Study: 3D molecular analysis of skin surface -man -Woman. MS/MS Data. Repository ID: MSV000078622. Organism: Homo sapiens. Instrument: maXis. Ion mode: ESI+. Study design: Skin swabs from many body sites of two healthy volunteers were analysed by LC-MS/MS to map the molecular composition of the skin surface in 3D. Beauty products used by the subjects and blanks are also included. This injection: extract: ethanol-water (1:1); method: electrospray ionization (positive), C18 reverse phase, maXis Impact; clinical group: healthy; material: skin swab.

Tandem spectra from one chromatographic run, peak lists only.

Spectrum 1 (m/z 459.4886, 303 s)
# peak_mz Abundance
459.4874 417
457.2679 219
456.2616 189
441.2032 148
377.1201 162
337.9894 158
324.7487 209
311.1509 189
230.2473 1000
230.1012 145
228.2693 148
225.1051 151
147.1179 175
110.8861 205

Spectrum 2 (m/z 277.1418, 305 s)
# peak_mz Abundance
277.1412 1000
275.1507 138
241.0695 146
239.2714 176
237.9280 134
235.0939 142
220.9175 201
212.2021 176
203.1030 193
201.0519 209
156.1129 184
139.0723 172
120.0544 125
105.0755 163

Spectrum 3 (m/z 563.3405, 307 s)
# peak_mz Abundance
563.3458 1000
561.3294 625
543.2949 302
525.3210 149
503.3104 184
501.1027 181
421.2635 187
412.3093 165
375.2981 149
373.2075 181
359.0271 149
321.1617 162
159.0812 146
115.0574 213

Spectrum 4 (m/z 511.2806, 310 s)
# peak_mz Abundance
511.2753 1000
509.3083 182
509.2721 307
508.7967 217
501.7881 167
501.2978 274
481.6738 170
420.2426 167
370.2330 149
360.1812 152
313.2217 170
309.1913 176
279.8448 161
112.9620 155

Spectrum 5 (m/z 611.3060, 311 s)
# peak_mz Abundance
611.2977 1000
532.3585 215
497.3040 215
473.3064 186
422.2602 181
375.1737 181
317.1327 173
301.1636 211
299.1396 186
220.1813 190
196.0851 245
177.1103 215
164.0233 186
123.0447 194

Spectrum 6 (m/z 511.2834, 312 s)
# peak_mz Abundance
511.2758 645
509.3007 622
509.2424 1000
468.2585 533
428.1944 556
353.2012 611
340.9993 522
319.1880 511
303.1181 522
274.1279 511
193.1256 589
185.1478 544
171.1413 533
140.0619 533

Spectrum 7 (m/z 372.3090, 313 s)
# peak_mz Abundance
372.3090 1000
356.2715 239
345.1540 298
339.2159 224
326.1666 210
320.0565 185
313.2117 400
307.1790 263
299.2639 215
275.1905 244
254.2408 366
196.0296 210
141.1287 215
95.0841 239

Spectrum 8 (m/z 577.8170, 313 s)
# peak_mz Abundance
575.4235 638
575.3438 862
575.3332 510
575.3173 1000
540.3697 500
511.3469 596
458.2870 553
426.7259 500
398.1908 606
391.0312 553
364.2265 489
361.2283 521
347.2166 564
151.0729 532

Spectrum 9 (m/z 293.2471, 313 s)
# peak_mz Abundance
275.1638 500
273.2242 409
259.1964 579
254.1174 489
226.1004 466
217.1151 557
211.0816 500
206.0636 500
178.1662 398
167.0655 500
161.1341 1000
160.1340 909
140.1186 568
131.0885 534

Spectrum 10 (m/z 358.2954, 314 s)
# peak_mz Abundance
358.2929 1000
338.1321 269
319.1425 280
302.6892 280
241.2119 291
239.1300 253
194.9501 330
193.1564 253
190.1122 313
159.0936 253
147.8820 341
121.0968 275
114.0626 291
111.0539 253

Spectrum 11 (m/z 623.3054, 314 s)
# peak_mz Abundance
623.3043 1000
621.4119 960
621.3439 264
620.3268 310
608.4630 236
500.0605 230
464.0571 236
433.2508 253
391.2047 339
337.2142 241
307.1827 236
298.1013 276
279.1335 310
195.0558 241

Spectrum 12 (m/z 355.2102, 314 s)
# peak_mz Abundance
355.2065 1000
353.2269 188
353.1494 168
352.6523 225
337.2032 193
320.2206 176
277.1418 234
250.9834 184
209.1144 197
142.9171 184
139.0770 213
138.0977 229
119.0904 254
99.1219 172

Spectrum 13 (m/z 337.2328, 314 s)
# peak_mz Abundance
337.2338 652
335.2118 903
335.1882 1000
319.1851 611
299.2002 625
294.2246 736
279.0667 611
277.1451 805
263.0106 666
229.8929 722
187.8087 819
186.0754 805
153.0203 680
98.9318 708

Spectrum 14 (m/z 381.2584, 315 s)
# peak_mz Abundance
381.2535 1000
379.2440 261
372.1890 370
363.2589 223
322.9294 255
313.1023 288
304.1313 261
295.2086 255
272.0958 239
263.1623 217
245.1439 228
238.1124 245
125.8355 293
91.0583 332

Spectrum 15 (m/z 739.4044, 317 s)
# peak_mz Abundance
737.7317 584
736.4318 584
719.7236 573
717.3710 708
607.2068 730
504.2525 540
394.3205 753
393.3064 1000
321.2328 517
321.1793 573
313.2150 618
300.8637 506
279.1298 573
97.0994 596

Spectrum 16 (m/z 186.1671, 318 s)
# peak_mz Abundance
186.1667 1000
170.0912 46
169.1245 89
151.0716 48
145.9520 89
145.9328 98
143.9561 77
142.1162 101
139.0206 117
128.1069 62
127.0887 110

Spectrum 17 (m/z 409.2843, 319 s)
# peak_mz Abundance
407.3128 560
407.1763 587
391.3027 667
380.2059 1000
376.3545 680
365.1956 653
354.1297 747
345.9420 600
335.8630 587
235.1365 747
231.1224 560
178.0705 614
127.1156 640
118.9817 573

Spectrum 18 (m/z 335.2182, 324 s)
# peak_mz Abundance
335.2165 1000
333.1800 127
317.2041 143
277.1682 108
262.2139 146
255.8464 116
244.1477 111
244.1042 114
228.1520 116
216.9745 106
197.0872 132
195.1252 122
195.1004 106
148.9147 103

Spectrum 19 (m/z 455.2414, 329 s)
# peak_mz Abundance
455.2395 1000
433.2344 75
421.1573 75
341.6803 73
335.1745 87
324.1681 71
315.1483 85
267.1549 109
257.1183 71
254.1146 78
196.1053 69
167.0837 80
166.1179 76
155.0754 73

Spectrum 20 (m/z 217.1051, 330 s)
# peak_mz Abundance
217.1055 1000
215.2602 20
177.0233 89
165.0039 66
160.0742 205
139.0043 145
115.0510 142
112.9939 145

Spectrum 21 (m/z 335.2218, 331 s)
# peak_mz Abundance
335.2192 1000
333.2045 389
324.6624 284
301.2468 235
294.2585 296
278.0169 315
271.8265 265
268.1444 321
247.1264 278
241.0448 247
229.0366 284
194.0840 271
125.0976 265
107.0492 253

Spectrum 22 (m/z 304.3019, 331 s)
# peak_mz Abundance
304.3012 712
282.2806 763
275.9600 1000
267.1709 813
263.1815 831
261.1642 729
255.1146 864
245.1344 746
244.1880 813
242.0098 644
217.0800 763
214.9564 780
194.0535 780
157.0892 627

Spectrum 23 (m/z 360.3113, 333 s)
# peak_mz Abundance
360.3114 1000
358.2878 447
358.2032 479
319.1919 489
304.3532 724
294.1936 638
265.2550 458
235.1549 479
223.1594 436
198.0998 479
189.0187 638
160.1672 436
127.1179 436
91.0525 426

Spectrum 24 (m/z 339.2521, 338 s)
# peak_mz Abundance
337.2361 134
337.1985 96
337.1048 1000
308.9188 80
307.1234 105
303.2296 136
299.2022 76
299.1574 85
249.0921 118
220.1286 89
213.2559 94
153.0227 134
135.1181 109
127.0148 122

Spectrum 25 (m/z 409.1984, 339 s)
# peak_mz Abundance
409.1982 1000
407.2390 369
399.2920 246
372.2237 224
368.1342 246
351.8903 218
321.2043 218
240.1313 224
217.1945 251
209.1692 240
183.1039 341
163.1455 296
125.0687 341
95.0512 229

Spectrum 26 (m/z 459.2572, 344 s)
# peak_mz Abundance
459.2546 1000
457.3847 108
457.2528 223
448.7550 110
435.1005 122
355.1309 122
309.1739 110
307.6679 108
307.1445 112
306.1826 112
247.1392 130
218.1077 110
199.1694 269
125.0955 110

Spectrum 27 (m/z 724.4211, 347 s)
# peak_mz Abundance
722.8494 487
722.4305 574
721.9747 548
721.9393 757
721.4305 1000
721.1084 583
711.6087 470
663.3275 548
586.1520 548
584.8759 478
349.1920 496
267.1157 461
227.1999 609
178.8228 504

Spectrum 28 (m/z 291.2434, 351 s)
# peak_mz Abundance
289.1377 370
274.2242 325
257.2364 312
251.1192 370
229.1333 448
222.0788 312
205.0849 390
165.1293 318
160.1328 1000
156.9797 364
121.1035 325
119.9193 325
99.0605 338
98.0984 318

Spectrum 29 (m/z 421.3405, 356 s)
# peak_mz Abundance
421.3364 1000
419.2657 148
412.7335 139
403.7144 151
393.8979 148
384.2607 114
343.0833 116
296.3107 148
267.1906 159
242.9831 114
235.0941 108
232.1222 128
191.8173 105
104.9838 148

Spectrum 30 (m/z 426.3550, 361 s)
# peak_mz Abundance
426.3586 1000
424.3422 550
410.0007 349
393.2858 341
371.1569 388
363.9989 341
356.1515 341
340.7096 349
307.2630 442
191.1040 364
189.0873 411
133.0900 349
113.0636 380
109.1037 372

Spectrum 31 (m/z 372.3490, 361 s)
# peak_mz Abundance
372.3515 554
370.2053 576
354.3447 565
346.7201 565
336.3155 543
312.3273 794
311.1193 500
287.1264 478
282.2808 533
275.2267 543
273.8451 467
269.1558 522
253.2165 1000
95.0609 652

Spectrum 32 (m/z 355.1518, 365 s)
# peak_mz Abundance
355.1488 1000
339.3568 139
331.1899 159
314.2021 145
313.1823 231
305.1596 145
295.1642 130
279.1067 145
265.2197 165
203.1769 124
202.1089 142
200.1783 133
123.1157 121
105.0735 139

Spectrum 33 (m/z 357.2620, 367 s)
# peak_mz Abundance
357.2600 1000
355.2802 350
355.1556 663
339.3439 275
338.3397 356
319.2316 325
297.1988 294
254.2511 281
253.9941 281
252.2211 269
163.0795 337
97.0995 319
87.8847 331
80.0614 288

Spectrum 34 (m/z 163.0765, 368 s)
# peak_mz Abundance
163.0726 1000
161.1084 770
149.0341 522
147.0917 398
146.0845 319
145.0808 407
119.0731 407
106.0632 301
106.0386 407
105.0347 372

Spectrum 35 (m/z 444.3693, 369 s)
# peak_mz Abundance
444.3673 1000
442.3035 136
436.4133 98
428.9659 92
427.3475 87
410.1138 87
349.1332 103
311.2564 87
264.2451 84
198.0048 117
188.1198 96
177.1134 85
135.1205 89
123.0428 84

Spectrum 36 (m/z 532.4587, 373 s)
# peak_mz Abundance
532.4569 1000
529.3105 374
503.2700 381
473.2728 388
463.1830 381
338.3372 432
255.2325 396
227.1972 374
210.1143 388
175.0877 388
120.0915 417
118.0502 417
105.0694 353
103.0737 353

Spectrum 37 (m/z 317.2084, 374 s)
# peak_mz Abundance
317.2047 1000
315.2893 95
315.2337 91
315.1818 55
315.1040 85
307.1582 69
305.0655 73
292.0913 101
287.1668 112
237.9342 95
233.1511 57
231.0984 91
227.0594 87
131.0681 63

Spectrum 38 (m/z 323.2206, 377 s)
# peak_mz Abundance
323.2226 764
321.2442 1000
321.2041 350
303.1601 374
285.2863 382
275.1969 309
245.9702 366
245.2279 358
206.9500 317
199.1573 415
181.0146 228
139.1145 398
123.0824 390
115.0829 350

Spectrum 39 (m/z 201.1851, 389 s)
# peak_mz Abundance
201.1848 1000
173.1023 404
159.1362 206
145.1210 265
130.9678 302
117.9377 228
112.1112 118
105.0795 96
103.0781 397

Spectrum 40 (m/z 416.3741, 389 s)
# peak_mz Abundance
416.3727 1000
408.0362 68
387.8029 74
367.2714 59
354.2421 64
351.1483 105
335.1449 56
310.2666 58
299.2919 58
298.2845 65
297.2763 575
199.1432 64
123.1177 61
109.0985 65

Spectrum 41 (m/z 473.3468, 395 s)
# peak_mz Abundance
473.3464 1000
471.2979 138
470.9106 103
470.7936 138
454.3198 116
274.2299 103
227.1995 98
222.9718 96
210.1195 144
183.1465 98
179.0196 96
147.0599 118
139.1119 105
119.0857 131

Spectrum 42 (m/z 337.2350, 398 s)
# peak_mz Abundance
337.2365 1000
335.2141 183
333.1512 158
327.7247 149
319.9888 243
302.1835 193
280.1712 213
273.1766 163
272.2433 183
248.1316 223
194.0867 168
193.1258 213
136.0054 168
132.9292 173

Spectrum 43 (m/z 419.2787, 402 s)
# peak_mz Abundance
419.2759 1000
417.3847 87
416.3710 157
397.0044 49
380.2538 59
380.2277 58
373.2647 58
293.1365 49
268.2977 50
233.1238 57
225.0812 50
221.1335 57
209.1316 58
133.1037 48

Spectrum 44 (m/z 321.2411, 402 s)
# peak_mz Abundance
321.2454 1000
319.2217 563
319.0285 351
285.2458 437
285.0594 364
271.6986 292
271.2068 331
266.2122 292
262.2139 298
237.1738 311
217.1240 351
216.1457 364
212.2195 331
211.2092 338

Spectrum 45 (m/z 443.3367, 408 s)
# peak_mz Abundance
443.3353 1000
440.2373 71
432.0454 62
425.7682 65
404.6780 66
391.3300 59
377.1423 61
371.2177 64
325.1787 58
290.2334 52
272.9693 58
255.7250 48
165.0854 59
109.1035 67

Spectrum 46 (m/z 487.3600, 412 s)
# peak_mz Abundance
487.3611 1000
485.2932 71
436.2134 42
428.3310 36
419.8514 34
404.3183 37
401.7173 45
341.6617 39
340.4011 45
286.8330 38
258.9947 36
244.1602 42
239.2284 33
144.0756 38

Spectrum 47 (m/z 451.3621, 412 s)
# peak_mz Abundance
451.3555 1000
449.3379 373
449.2927 437
409.2353 444
329.7312 492
283.1685 937
257.2448 548
217.1680 365
188.0979 492
178.1052 357
177.1132 397
175.0928 452
167.1762 373
152.0837 357

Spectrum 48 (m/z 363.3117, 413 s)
# peak_mz Abundance
361.3654 703
361.1301 331
351.9797 393
327.1127 331
323.0115 324
309.1460 317
257.2447 324
196.1255 352
195.1225 1000
189.0215 317
134.0882 703
133.0867 676
132.9958 331
120.0936 379

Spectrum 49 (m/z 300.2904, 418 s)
# peak_mz Abundance
300.2942 522
298.3301 489
284.2621 870
283.2552 793
281.2349 478
229.1630 489
222.0962 533
218.1779 543
146.8478 630
143.0525 554
137.1334 1000
127.1425 522
124.1153 533
103.0756 489

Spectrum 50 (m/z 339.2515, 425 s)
# peak_mz Abundance
339.2489 1000
337.0918 150
325.9940 133
299.1950 120
281.1482 130
277.2508 133
254.2570 103
254.1174 118
248.9379 133
244.0978 138
163.1504 103
126.9608 145
108.0874 103
99.0089 138

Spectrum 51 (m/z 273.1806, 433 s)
# peak_mz Abundance
273.1791 605
271.0789 178
266.2057 263
230.2185 1000
229.2176 217
213.1337 157
210.2007 157
181.0762 185
172.1427 196
168.1502 171
151.8947 146
142.1210 164
128.9667 174
116.0799 217

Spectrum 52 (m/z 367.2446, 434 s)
# peak_mz Abundance
367.2408 803
365.3166 253
365.2698 1000
344.1603 165
341.2277 165
326.1646 209
303.1437 193
301.1571 169
244.9102 165
173.0736 165
153.1655 161
142.0831 209
133.9684 169
129.0730 185

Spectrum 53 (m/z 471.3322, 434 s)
# peak_mz Abundance
471.3271 1000
469.4060 401
469.3123 383
468.4043 293
468.3022 287
451.3647 275
442.3826 293
428.8007 329
348.3636 353
347.2130 281
269.1720 270
207.1677 347
197.1598 311
166.0664 270

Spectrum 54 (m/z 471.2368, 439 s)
# peak_mz Abundance
471.2358 1000
456.3168 66
453.3564 69
394.1704 101
363.2285 63
289.1601 68
277.0953 66
267.1548 82
219.0757 66
210.1143 82
197.1152 68
144.9426 70
144.0733 76
142.9385 65

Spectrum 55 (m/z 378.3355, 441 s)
# peak_mz Abundance
362.8795 864
331.2507 818
329.1966 205
324.7020 364
293.1808 909
267.1612 1000
245.0628 773
219.0137 250
177.1794 773
170.0031 273
109.9555 773

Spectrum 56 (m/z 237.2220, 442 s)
# peak_mz Abundance
237.2186 1000
220.2087 212
219.2080 208
211.1110 201
195.1783 134
195.0810 164
174.1490 164
166.0539 167
163.1508 167
146.0991 190
140.9942 152
122.1021 126
98.9814 145
97.1054 167

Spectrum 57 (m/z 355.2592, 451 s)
# peak_mz Abundance
355.2601 1000
353.2650 342
341.1137 105
339.3040 137
338.3406 232
316.1062 113
313.3322 108
252.2713 111
248.2321 148
226.9182 119
205.2044 143
137.0566 132
121.1011 113
114.0944 124

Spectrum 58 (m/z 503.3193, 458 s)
# peak_mz Abundance
503.3164 620
501.8022 89
501.7925 115
501.3731 1000
501.2089 84
500.8309 123
498.2888 98
483.7728 98
437.1364 123
336.6769 84
311.2525 80
283.2913 82
283.2629 187
232.1341 82

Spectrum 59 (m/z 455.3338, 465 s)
# peak_mz Abundance
455.3313 1000
453.7816 140
453.3705 140
453.3147 224
380.1862 149
371.2100 125
307.6882 137
269.8709 122
249.1796 158
203.1170 122
175.1111 137
166.0613 149
162.9267 143
140.9111 140

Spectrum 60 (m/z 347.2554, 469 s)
# peak_mz Abundance
347.2554 1000
345.2321 177
345.0769 97
345.0398 71
314.7350 120
280.1783 71
254.7876 69
253.3094 85
223.1745 94
199.0030 92
192.0214 44
174.9692 83
171.1183 104
161.0956 90

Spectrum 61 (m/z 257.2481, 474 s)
# peak_mz Abundance
257.2483 1000
240.2795 187
237.2352 297
216.2074 148
207.9852 163
201.1821 156
199.0930 152
187.1685 138
153.1337 201
139.1158 145
129.0905 226
117.0944 173
111.0813 177
103.0718 148

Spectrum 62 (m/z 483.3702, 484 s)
# peak_mz Abundance
483.3693 1000
481.4290 240
481.3616 354
480.3574 276
464.3313 143
440.9690 172
439.1445 149
397.2821 156
383.3372 140
227.1203 162
149.1333 146
147.0819 182
121.1055 146
102.0699 136

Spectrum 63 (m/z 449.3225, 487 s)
# peak_mz Abundance
449.3245 1000
447.3311 155
408.1975 198
393.2031 222
382.3038 361
381.2952 278
368.2030 171
342.2433 143
328.2261 143
315.0034 238
269.1363 179
176.0317 206
147.1520 155
141.0343 171

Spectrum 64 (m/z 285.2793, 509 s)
# peak_mz Abundance
285.2779 1000
283.1843 270
283.1457 524
265.2552 232
229.2235 265
223.1265 238
217.1241 292
215.2017 292
153.1236 281
135.1088 281
131.1046 227
117.0899 227
110.0996 243
99.0288 270

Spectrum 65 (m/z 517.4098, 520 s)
# peak_mz Abundance
514.8643 306
514.3851 292
479.2656 286
412.2356 292
389.3549 292
314.9972 422
245.1342 483
197.2241 299
187.0974 1000
143.0715 313
141.1688 306
129.0525 326
117.0922 367
111.0495 361

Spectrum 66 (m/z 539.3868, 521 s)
# peak_mz Abundance
539.3875 1000
520.4684 59
437.3322 47
436.0596 53
433.2513 53
398.7313 49
362.7469 42
356.1664 51
333.1836 72
314.2788 47
272.7034 49
272.1936 80
266.2462 73
249.2196 49

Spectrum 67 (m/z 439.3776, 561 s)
# peak_mz Abundance
437.3838 969
395.1005 703
381.4282 562
371.0425 750
315.8711 750
292.1571 547
288.1325 750
288.0751 688
278.2115 562
235.9958 844
212.2278 578
190.1546 641
175.0968 703
135.0871 1000

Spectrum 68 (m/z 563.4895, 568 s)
# peak_mz Abundance
561.4017 361
528.2848 179
315.9929 175
313.3091 1000
266.7742 182
255.2671 677
251.1850 254
213.2151 261
198.1755 189
197.2253 419
170.1250 196
135.0023 189
127.1501 275
101.0951 175

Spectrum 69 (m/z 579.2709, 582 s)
# peak_mz Abundance
576.9429 112
557.2611 106
511.2752 143
479.9636 104
451.3882 94
369.3531 94
320.7941 106
319.7470 141
210.9268 139
164.9450 112
164.9197 1000
142.9387 110
135.0047 90
120.1089 106

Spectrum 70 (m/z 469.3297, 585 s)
# peak_mz Abundance
469.3252 1000
467.3696 135
467.3223 353
467.2104 113
466.3462 113
399.1697 116
332.9019 120
329.1650 116
315.0042 124
303.1091 116
249.0927 116
243.1202 153
135.0051 185
130.0611 116

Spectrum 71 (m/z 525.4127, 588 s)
# peak_mz Abundance
525.4159 1000
523.2513 72
504.4720 72
500.8222 94
451.4372 72
451.3737 74
416.1736 72
344.7296 79
301.2681 79
289.1502 74
236.9318 87
173.0189 74
135.0106 92
107.0082 74

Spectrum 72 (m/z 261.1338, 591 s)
# peak_mz Abundance
261.1298 1000
259.1167 51
259.0783 65
258.9655 23
132.1272 55
122.0468 67

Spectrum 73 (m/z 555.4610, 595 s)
# peak_mz Abundance
555.4592 1000
553.4724 164
553.3912 454
553.3389 201
552.8732 164
552.3816 168
551.8956 171
524.4048 174
513.2869 224
512.2793 184
511.2771 378
494.7037 161
202.9842 158
142.9362 188

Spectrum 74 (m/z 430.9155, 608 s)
# peak_mz Abundance
429.3568 177
429.3279 227
429.2249 172
365.1042 192
363.1750 212
319.9069 167
300.2113 232
294.9313 182
239.0774 187
227.9504 374
226.9505 1000
197.9709 222
158.9668 192
134.9995 217
